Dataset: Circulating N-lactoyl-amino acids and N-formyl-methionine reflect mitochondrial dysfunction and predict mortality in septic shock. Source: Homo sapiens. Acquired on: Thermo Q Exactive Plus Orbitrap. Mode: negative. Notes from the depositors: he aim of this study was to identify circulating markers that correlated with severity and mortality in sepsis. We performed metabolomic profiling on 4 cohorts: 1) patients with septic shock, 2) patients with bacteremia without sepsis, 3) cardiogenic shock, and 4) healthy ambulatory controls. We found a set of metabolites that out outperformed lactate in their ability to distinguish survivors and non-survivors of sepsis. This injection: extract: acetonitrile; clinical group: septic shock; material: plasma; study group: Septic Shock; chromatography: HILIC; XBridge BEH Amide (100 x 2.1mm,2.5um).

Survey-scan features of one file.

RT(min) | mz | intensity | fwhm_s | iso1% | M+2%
1.45 | 224.062 | 1.1e7 | 4 | 18 | -
1.45 | 178.087 | 4.5e6 | 4 | 10 | -
1.45 | 239.092 | 4.4e6 | 4 | 15 | -
1.47 | 250.014 | 5.4e6 | 6 | 7 | 5
1.47 | 101.061 | 3.3e6 | 9 | 6 | -
1.47 | 115.040 | 2.7e6 | 5 | 5 | -
1.47 | 195.139 | 1.7e6 | 5 | 14 | -
1.47 | 864.576 | 1.6e6 | 6 | 51 | -
1.47 | 73.030 | 9.3e5 | 23 | - | -
1.49 | 223.098 | 5.6e7 | 8 | 13 | 1
1.49 | 171.139 | 5.7e6 | 7 | 12 | -
1.49 | 840.576 | 2.9e6 | 6 | 51 | -
1.49 | 421.223 | 2.8e6 | 5 | 22 | -
1.49 | 179.108 | 2.1e6 | 8 | 12 | -
1.49 | 868.607 | 1.3e6 | 6 | 51 | 21
1.51 | 170.057 | 2.2e7 | 3 | 8 | 1
1.51 | 293.176 | 1.2e7 | 6 | 17 | 2
1.51 | 157.087 | 4.8e6 | 6 | 9 | -
1.51 | 219.114 | 1.6e6 | 6 | 14 | -
1.51 | 239.165 | 1.0e6 | 6 | 13 | -
1.53 | 230.078 | 9.0e7 | 7 | 9 | 1
1.53 | 126.031 | 4.6e7 | 7 | 4 | -
1.53 | 140.047 | 7.8e6 | 7 | 5 | -
1.53 | 169.123 | 5.5e6 | 6 | 10 | -
1.53 | 110.036 | 1.8e6 | 8 | 4 | -
1.53 | 762.508 | 1.6e6 | 6 | 41 | -
1.53 | 231.075 | 9.9e5 | 7 | - | -
1.55 | 816.576 | 7.9e6 | 7 | 51 | -
1.55 | 818.591 | 4.3e6 | 8 | 43 | 13
1.55 | 213.063 | 2.6e6 | 7 | 7 | -
1.55 | 844.607 | 1.9e6 | 8 | 45 | 25
1.55 | 766.539 | 1.8e6 | 6 | 50 | 13
1.55 | 799.561 | 1.2e6 | 7 | 51 | -
1.55 | 115.040 | 1.1e6 | 6 | - | -
1.55 | 738.508 | 9.5e5 | 5 | - | -
1.57 | 245.082 | 1.2e7 | 6 | 15 | 34
1.57 | 157.123 | 5.7e6 | 6 | 10 | -
1.57 | 279.614 | 4.2e6 | 6 | 27 | -
1.57 | 246.577 | 2.0e6 | 6 | - | -
1.57 | 201.092 | 1.5e6 | 6 | 13 | -
1.59 | 241.087 | 1.1e7 | 5 | 14 | -
1.59 | 432.141 | 4.4e6 | 3 | - | -
1.59 | 165.092 | 4.1e6 | 5 | 12 | -
1.59 | 213.150 | 2.1e6 | 5 | 12 | -
1.59 | 187.134 | 2.0e6 | 6 | 9 | -
1.59 | 107.050 | 1.7e6 | 5 | - | -
1.59 | 428.146 | 1.7e6 | 3 | - | -
1.59 | 151.040 | 1.5e6 | 5 | - | -
1.59 | 167.108 | 1.1e6 | 7 | 10 | -
1.61 | 170.074 | 1.1e8 | 5 | 13 | 1
1.61 | 185.097 | 7.7e7 | 5 | - | -
1.61 | 186.052 | 7.0e7 | 5 | 6 | -
1.61 | 169.066 | 5.7e7 | 5 | - | -
1.61 | 246.074 | 5.5e7 | 5 | 8 | 1
1.61 | 158.037 | 5.0e7 | 5 | 11 | -
1.61 | 112.015 | 4.7e7 | 5 | 3 | -
1.61 | 416.147 | 2.6e7 | 5 | 20 | -
1.61 | 229.087 | 2.5e7 | 5 | 16 | 1
1.61 | 173.061 | 1.9e7 | 5 | 12 | -
1.61 | 168.041 | 1.5e7 | 5 | 7 | -
1.61 | 142.026 | 8.7e6 | 5 | - | -
1.61 | 175.076 | 8.2e6 | 5 | 12 | -
1.61 | 222.029 | 8.2e6 | 5 | 6 | 30
1.61 | 143.108 | 7.9e6 | 5 | 9 | -
1.61 | 229.058 | 7.7e6 | 5 | 7 | -
1.61 | 123.020 | 7.1e6 | 5 | - | -
1.61 | 138.031 | 6.6e6 | 5 | - | -
1.61 | 400.152 | 6.6e6 | 5 | - | -
1.61 | 199.076 | 6.2e6 | 5 | 15 | -
1.61 | 184.053 | 5.4e6 | 5 | - | -
1.61 | 155.046 | 4.8e6 | 5 | - | -
1.61 | 217.087 | 4.8e6 | 5 | - | -
1.61 | 156.042 | 4.4e6 | 5 | - | -
1.61 | 95.025 | 3.2e6 | 5 | - | -
1.61 | 232.058 | 2.9e6 | 7 | 6 | -
1.61 | 459.182 | 2.1e6 | 3 | 25 | -
1.61 | 82.954 | 2.0e6 | 6 | - | -
1.61 | 255.087 | 1.6e6 | 9 | 19 | -
1.61 | 205.135 | 1.6e6 | 3 | 8 | -
1.61 | 101.025 | 1.5e6 | 6 | - | -
1.61 | 187.040 | 1.5e6 | 5 | 9 | -
1.61 | 201.056 | 1.2e6 | 7 | 16 | -
1.61 | 311.223 | 1.1e6 | 5 | - | -
1.63 | 129.056 | 6.8e7 | 8 | 7 | 1
1.63 | 316.115 | 1.4e7 | 6 | 12 | -
1.63 | 283.109 | 1.4e6 | 14 | 15 | -
1.65 | 159.103 | 2.7e6 | 6 | 9 | -
1.67 | 254.623 | 1.0e7 | 5 | 29 | -
1.67 | 554.346 | 4.0e6 | 5 | 29 | 6
1.67 | 249.048 | 3.1e6 | 6 | 6 | -
1.67 | 578.346 | 1.4e6 | 5 | 29 | -
1.67 | 580.363 | 9.5e5 | 6 | 38 | -
1.69 | 516.157 | 1.1e8 | 5 | 26 | 3
1.69 | 233.039 | 1.5e7 | 5 | 12 | 4
1.69 | 330.092 | 1.4e7 | 5 | 16 | 5
1.69 | 472.166 | 4.9e6 | 5 | 26 | -
1.69 | 579.151 | 2.5e6 | 6 | 28 | -
1.69 | 375.113 | 2.2e6 | 5 | 20 | -
1.69 | 328.162 | 1.2e6 | 6 | 39 | -
1.69 | 255.631 | 1.2e6 | 3 | 31 | -
